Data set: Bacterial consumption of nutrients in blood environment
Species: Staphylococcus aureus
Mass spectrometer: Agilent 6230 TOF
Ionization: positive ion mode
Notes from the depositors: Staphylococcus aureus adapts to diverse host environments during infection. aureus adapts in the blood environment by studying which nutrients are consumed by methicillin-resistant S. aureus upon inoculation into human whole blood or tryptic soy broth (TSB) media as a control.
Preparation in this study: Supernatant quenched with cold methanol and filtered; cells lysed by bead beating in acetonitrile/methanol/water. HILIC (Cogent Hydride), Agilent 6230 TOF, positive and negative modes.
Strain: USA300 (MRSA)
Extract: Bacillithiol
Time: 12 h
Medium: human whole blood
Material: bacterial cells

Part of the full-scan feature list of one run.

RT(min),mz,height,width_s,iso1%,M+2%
13.60,236.094,1.1e4,9,-,-
13.60,450.922,9.5e3,6,-,-
13.62,259.264,2.1e4,7,-,-
13.62,562.322,1.7e4,11,88,-
13.62,317.122,1.1e4,9,-,-
13.62,617.330,8.2e3,9,-,-
13.63,421.996,3.1e4,11,48,-
13.63,307.107,1.6e4,61,-,-
13.63,747.385,1.5e4,18,86,-
13.63,176.043,8.4e3,51,-,-
13.63,477.322,8.1e3,5,-,-
13.65,857.463,3.6e4,96,-,-
13.65,483.943,3.0e4,11,-,-
13.65,736.395,2.8e4,11,91,-
13.65,215.119,2.1e4,35,-,-
13.65,285.280,1.9e4,12,-,-
13.65,194.162,1.9e4,18,-,-
13.65,744.370,1.4e4,13,-,-
13.65,249.113,1.3e4,11,-,-
13.65,484.612,1.2e4,7,-,-
13.65,309.138,1.0e4,15,-,-
13.65,744.882,7.7e3,7,-,-
13.67,614.352,2.6e4,11,103,-
13.67,363.212,2.2e4,11,33,-
13.67,363.462,1.6e4,10,-,-
13.67,335.298,1.5e4,12,-,-
13.67,461.771,1.2e4,10,-,-
13.67,780.051,1.0e4,14,-,-
13.67,281.143,9.4e3,15,-,-
13.67,921.492,8.8e3,6,-,-
13.67,165.006,7.8e3,18,-,-
13.67,643.347,7.7e3,7,-,-
13.68,779.781,3.0e4,97,-,-
13.68,322.195,1.6e4,53,-,-
13.68,285.103,1.3e4,13,-,-
13.68,248.091,1.2e4,40,-,-
13.68,715.046,9.0e3,19,-,-
13.68,470.505,8.9e3,7,-,-
13.68,755.375,8.1e3,8,-,-
13.68,356.966,8.0e3,7,-,-
13.70,123.017,2.0e4,13,-,-
13.70,714.965,1.4e4,16,-,-
13.70,593.809,1.3e4,11,57,-
13.70,755.900,1.3e4,14,115,-
13.70,248.097,1.1e4,11,-,-
13.70,593.562,1.1e4,10,104,-
13.70,788.617,9.3e3,13,-,-
13.70,861.355,8.9e3,13,-,-
13.70,470.758,8.1e3,7,-,-
13.73,857.324,3.0e4,13,-,-
13.73,756.161,1.2e4,11,-,-
13.73,196.087,1.1e4,6,-,-
13.73,788.871,1.0e4,12,101,-
13.73,781.693,1.0e4,11,-,-
13.73,262.101,9.0e3,33,-,-
13.73,504.539,8.8e3,10,-,-
13.73,504.795,8.3e3,9,-,-
13.73,756.284,8.1e3,7,-,-
13.75,779.538,4.0e4,11,-,-
13.75,293.143,1.6e4,16,-,-
13.75,479.028,1.2e4,10,-,-
13.75,756.174,1.1e4,13,-,-
13.75,478.780,1.1e4,10,80,-
13.75,281.147,9.5e3,9,-,-
13.75,859.857,7.9e3,51,-,-
13.77,714.704,2.5e4,7,-,-
13.77,271.110,1.8e4,23,-,-
13.77,210.100,1.7e4,58,-,-
13.77,280.195,1.1e4,9,-,-
13.77,238.116,8.6e3,15,-,-
13.77,783.327,8.1e3,28,-,-
13.78,952.839,1.2e4,10,-,-
13.78,189.059,1.1e4,35,-,-
13.78,349.312,9.4e3,9,-,-
13.78,765.393,8.6e3,7,-,-
13.80,171.090,1.2e4,23,-,-
13.80,761.396,8.3e3,12,-,-
13.82,295.207,1.7e4,40,-,-
13.82,350.325,1.2e4,91,-,-
13.82,459.308,1.1e4,11,-,-
13.82,782.964,9.9e3,6,-,-
13.82,246.126,8.6e3,10,-,-
13.82,561.237,8.3e3,106,-,-
13.82,459.389,8.1e3,28,-,-
13.82,761.149,7.8e3,8,-,-
13.82,512.772,7.7e3,8,-,-
13.83,132.071,1.5e4,52,-,-
13.83,132.102,1.4e4,52,-,-
13.83,952.954,9.5e3,117,-,-
13.83,297.150,9.4e3,4,-,-
13.83,609.329,8.6e3,11,-,-
13.83,512.521,8.2e3,8,-,-
13.83,323.169,8.2e3,10,-,-
13.85,952.733,1.5e4,135,-,-
13.85,310.213,1.5e4,9,-,-
13.85,249.108,1.3e4,42,-,-
13.85,608.345,8.2e3,12,-,-
13.85,760.897,7.7e3,5,-,-
13.85,712.392,7.7e3,295,-,-
13.87,857.364,2.9e4,13,-,-
